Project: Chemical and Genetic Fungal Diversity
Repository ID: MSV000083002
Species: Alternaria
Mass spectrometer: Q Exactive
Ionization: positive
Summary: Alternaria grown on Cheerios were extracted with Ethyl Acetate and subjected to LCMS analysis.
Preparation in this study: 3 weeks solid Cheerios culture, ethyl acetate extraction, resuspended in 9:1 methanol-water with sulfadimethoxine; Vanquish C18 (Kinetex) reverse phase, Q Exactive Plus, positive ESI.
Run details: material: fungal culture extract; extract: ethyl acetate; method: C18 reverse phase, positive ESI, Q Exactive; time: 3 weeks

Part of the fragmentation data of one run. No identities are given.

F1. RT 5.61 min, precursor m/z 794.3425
strong (>30%): 392.067 448.129 597.239
medium (5-30%): 307.014 335.009 336.004 391.071 393.069 449.132 579.227

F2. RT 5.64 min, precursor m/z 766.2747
strong (>30%): 392.067 448.129
medium (5-30%): 336.004 393.069 419.176 449.132 525.181 569.170
weak (<5%): 345.017 420.179

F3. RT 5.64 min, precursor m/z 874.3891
strong (>30%): 392.067 448.129
medium (5-30%): 95.051 316.285 336.004 393.070 419.177 449.132 450.172 480.181

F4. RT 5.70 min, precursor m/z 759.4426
strong (>30%): 399.214
medium (5-30%): 177.052 229.156 245.151 383.219 392.067 400.218 448.129
weak (<5%): 485.223 545.244

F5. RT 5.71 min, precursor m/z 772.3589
strong (>30%): 392.067 448.129
medium (5-30%): 336.004 382.095 393.069 449.132
weak (<5%): 345.017 374.056 543.228 557.244

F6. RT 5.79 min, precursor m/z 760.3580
strong (>30%): 392.067 399.214 424.142 448.129
medium (5-30%): 270.043 288.053 336.004 400.218 423.134 449.132

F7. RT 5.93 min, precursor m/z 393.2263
strong (>30%): 393.223
medium (5-30%): 69.070 81.070 83.049 85.028 107.086 109.101 119.086 263.126 333.205

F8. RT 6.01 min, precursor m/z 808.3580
strong (>30%): 392.066 448.129
medium (5-30%): 336.004 393.069 449.132
weak (<5%): 345.016 374.056

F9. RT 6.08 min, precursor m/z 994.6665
strong (>30%): 72.044 298.274
medium (5-30%): 263.237 280.264 316.284
weak (<5%): 95.086 242.248 245.226 299.277 337.274

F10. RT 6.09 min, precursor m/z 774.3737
strong (>30%): 392.066 448.129
medium (5-30%): 336.004 382.095 393.069 449.132
weak (<5%): 345.017 374.056 383.098 559.259

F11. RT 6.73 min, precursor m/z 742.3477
strong (>30%): 392.067 448.129 545.244
medium (5-30%): 336.004 348.138 393.070 430.167 449.132 486.230 546.247

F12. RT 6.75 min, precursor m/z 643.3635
strong (>30%): 349.146 367.157 390.173 643.366
medium (5-30%): 283.115 331.135 348.143 350.150 368.160 391.176

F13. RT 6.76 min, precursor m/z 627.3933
strong (>30%): 333.173 351.184 374.200 627.393
medium (5-30%): 334.177 352.187 369.195
weak (<5%): 375.203 392.211

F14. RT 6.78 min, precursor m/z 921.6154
strong (>30%): 333.173 351.184 627.392
medium (5-30%): 352.188 369.195 374.200 628.396
weak (<5%): 334.176 375.203 392.211

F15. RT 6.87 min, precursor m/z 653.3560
strong (>30%): 252.196 446.290
medium (5-30%): 156.102 168.102 195.102 253.199 291.195 410.269 428.279 447.293

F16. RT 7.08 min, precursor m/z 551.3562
strong (>30%): 184.073 551.356
medium (5-30%): 86.096 184.169 185.077
weak (<5%): 125.000

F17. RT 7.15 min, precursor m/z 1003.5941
strong (>30%): 465.132 609.261 680.310
medium (5-30%): 412.157 421.142 438.144 440.189 610.264 637.293 681.313

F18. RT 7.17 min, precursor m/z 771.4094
strong (>30%): 392.066 448.129 574.306
medium (5-30%): 281.058 336.004 351.100 377.201 393.069 449.132 575.309

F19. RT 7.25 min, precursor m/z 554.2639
strong (>30%): 365.208
medium (5-30%): 177.052 366.212 554.263
weak (<5%): 212.045 518.288

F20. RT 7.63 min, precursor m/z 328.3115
strong (>30%): 62.060
medium (5-30%): 63.064 310.281
weak (<5%): 69.070 81.070 83.086 95.086 97.101 309.299 328.312

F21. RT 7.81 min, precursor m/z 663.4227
strong (>30%): 523.376 663.421
medium (5-30%): 524.379
weak (<5%): 60.045 81.070 406.259 449.121

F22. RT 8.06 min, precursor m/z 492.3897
strong (>30%): 451.320
medium (5-30%): 150.065 171.138 452.275 452.323
weak (<5%): 69.070 149.057 306.279 322.238 324.242

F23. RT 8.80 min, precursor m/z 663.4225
strong (>30%): 523.376 663.421
medium (5-30%): 385.198 438.145 439.201 465.132 495.266 524.380
weak (<5%): 341.209 551.330

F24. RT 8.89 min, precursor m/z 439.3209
strong (>30%): 69.070 81.070 95.086 107.086 109.101 121.101 123.117 149.133 165.091 439.318

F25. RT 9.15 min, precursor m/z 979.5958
strong (>30%): 537.304 699.355 979.595
medium (5-30%): 199.133 306.279 309.279 538.307 700.358
weak (<5%): 347.095 817.543

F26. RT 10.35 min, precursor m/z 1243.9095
strong (>30%): 493.402 633.448
medium (5-30%): 494.405 634.451
weak (<5%): 163.037

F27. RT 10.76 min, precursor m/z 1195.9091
strong (>30%): 609.447
medium (5-30%): 469.402 610.451
weak (<5%): 163.037 470.405

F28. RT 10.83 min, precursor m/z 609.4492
strong (>30%): 469.402 609.442
medium (5-30%): 163.037 470.405
weak (<5%): 328.262

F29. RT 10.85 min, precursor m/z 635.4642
strong (>30%): 495.418 635.464
medium (5-30%): 163.037 496.421

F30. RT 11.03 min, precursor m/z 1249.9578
strong (>30%): 623.464 649.479
medium (5-30%): 177.052 469.401 495.417 624.467 650.483
weak (<5%): 470.404 496.420

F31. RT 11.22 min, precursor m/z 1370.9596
strong (>30%): 439.203 495.266 496.269 551.328 607.391 663.453 664.456
medium (5-30%): 440.206 552.332 608.394

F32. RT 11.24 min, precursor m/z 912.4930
strong (>30%): 412.157 430.168 484.214 502.225 525.241 841.444 912.495
medium (5-30%): 410.141 485.220 501.218

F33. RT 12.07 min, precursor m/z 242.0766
strong (>30%): 106.951 200.118 242.077
medium (5-30%): 174.938 184.889 199.116 200.032 200.238 200.863 201.120

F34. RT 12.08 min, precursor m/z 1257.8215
strong (>30%): 699.355 1257.821
medium (5-30%): 537.303 700.358 977.579 978.583
weak (<5%): 365.105 538.307 815.527 1095.765

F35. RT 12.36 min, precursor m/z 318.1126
strong (>30%): 272.081 272.855
medium (5-30%): 244.860 253.881 254.070 254.844 276.897 290.091 295.096 295.869

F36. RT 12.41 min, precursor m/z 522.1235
strong (>30%): 335.167
medium (5-30%): 331.134 333.151 336.170 375.756 376.193 453.730 481.099 499.109 522.126

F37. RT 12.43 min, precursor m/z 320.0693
strong (>30%): 256.027 274.038 279.043
medium (5-30%): 158.974 238.015 255.881 274.852 280.046 297.053 320.069
